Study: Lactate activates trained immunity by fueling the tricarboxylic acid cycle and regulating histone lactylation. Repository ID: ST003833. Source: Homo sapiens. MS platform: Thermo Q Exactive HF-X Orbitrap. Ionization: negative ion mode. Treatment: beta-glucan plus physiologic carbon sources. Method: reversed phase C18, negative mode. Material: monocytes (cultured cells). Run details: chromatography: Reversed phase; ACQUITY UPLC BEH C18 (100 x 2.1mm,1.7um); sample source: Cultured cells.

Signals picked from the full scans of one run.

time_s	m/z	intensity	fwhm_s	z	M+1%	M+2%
499	497.167	1.0e4	8	-	-	-
499	260.958	4.0e4	72	-	-	-
499	291.160	3.6e4	13	1	19	-
499	379.278	2.2e4	6	-	-	-
499	248.080	2.1e4	9	2	35	-
501	171.139	1.8e4	4	-	-	-
501	313.238	1.1e5	3	1	19	-
502	145.051	3.8e4	8	-	-	-
502	119.035	3.8e4	35	-	-	-
502	267.196	2.9e4	4	1	18	-
502	433.085	2.7e4	4	1	31	30
502	443.113	2.0e4	4	1	32	-
503	397.108	1.9e5	4	1	25	3
503	277.144	4.0e4	3	1	19	-
503	299.026	1.5e4	3	-	-	-
503	170.944	1.3e4	70	-	-	-
504	200.989	2.6e4	51	-	-	-
505	319.191	5.5e4	6	1	20	-
505	289.087	2.3e4	3	-	-	-
505	394.891	1.7e4	86	-	-	-
505	367.191	1.2e4	3	-	-	-
505	274.184	1.1e4	3	-	-	-
505	249.149	6.9e4	3	1	15	-
505	309.153	3.9e4	3	1	21	-
505	377.259	1.1e4	9	-	-	-
505	377.234	9.8e3	6	-	-	-
506	303.196	3.0e4	6	1	20	-
506	611.473	1.0e4	4	-	-	-
506	347.184	2.8e4	3	1	18	-
506	208.098	1.7e4	3	-	-	-
506	415.171	9.7e3	3	-	-	-
507	122.025	7.4e4	97	-	-	-
507	116.035	3.2e4	272	-	-	-
507	371.244	1.6e4	3	-	-	-
507	357.207	1.0e4	3	-	-	-
507	167.035	1.0e4	10	-	-	-
507	313.238	1.2e5	3	1	16	-
507	499.284	1.4e4	3	-	-	-
509	300.950	1.7e4	59	-	-	-
509	309.207	4.3e4	6	1	20	-
509	359.223	4.0e4	4	1	22	-
510	379.278	3.1e4	11	-	-	-
510	431.184	3.1e4	4	1	28	-
510	421.155	1.8e4	4	-	-	-
510	337.238	1.9e4	4	-	-	-
510	371.066	1.5e4	4	-	-	-
510	278.924	1.4e4	71	-	-	-
512	331.153	1.3e4	3	-	-	-
512	253.098	1.1e4	3	-	-	-
512	450.926	1.1e4	3	-	-	-
512	110.976	1.6e5	82	-	-	-
512	265.181	2.9e4	3	1	17	-
512	278.176	2.1e4	3	-	-	-
512	238.932	1.3e4	72	-	-	-
512	452.923	9.5e3	4	-	-	-
513	459.202	1.1e4	4	-	-	-
514	361.238	7.2e4	4	1	25	-
514	305.176	1.6e4	6	-	-	-
514	377.259	1.5e4	11	-	-	-
514	368.938	1.0e4	43	-	-	-
514	573.456	9.5e3	4	-	-	-
514	241.181	1.6e5	5	1	13	3
514	352.216	1.0e4	3	-	-	-
515	448.306	2.8e4	4	1	37	-
516	256.192	1.5e4	3	-	-	-
516	210.937	1.1e4	61	-	-	-
516	313.078	8.3e4	3	-	-	-
516	220.965	5.5e4	77	-	-	-
516	91.022	3.4e4	3	-	-	-
516	307.191	3.0e4	7	1	18	-
516	314.078	1.6e4	3	-	-	-
516	297.047	1.3e4	3	-	-	-
516	315.075	9.7e3	3	-	-	-
517	421.223	1.1e4	3	-	-	-
517	333.207	9.6e3	15	-	-	-
518	267.196	2.3e4	4	1	18	-
518	233.155	1.4e5	3	1	16	-
518	243.196	6.9e4	3	1	13	-
518	315.254	2.1e4	5	1	23	-
518	229.181	1.9e4	9	-	-	-
518	299.222	1.4e4	3	-	-	-
519	309.207	1.8e4	4	1	20	-
520	293.212	9.2e4	4	1	23	-
520	285.207	1.9e4	4	-	-	-
520	467.168	1.1e4	44	-	-	-
520	424.927	1.0e4	47	-	-	-
520	145.051	3.9e4	4	-	-	-
520	311.223	3.8e4	4	1	18	-
520	281.212	3.5e4	3	1	17	-
520	328.945	3.0e4	53	-	-	-
520	270.207	9.5e3	4	-	-	-
521	335.223	3.7e4	5	1	23	-
521	295.228	1.7e5	3	1	19	-
521	180.973	6.0e4	105	-	-	-
521	377.260	1.8e4	12	-	-	-
521	635.285	9.9e3	10	-	-	-
522	200.989	2.0e4	26	-	-	-
522	573.456	1.1e4	3	-	-	-
523	241.181	2.0e5	3	1	15	-
523	361.238	2.3e4	4	1	30	-
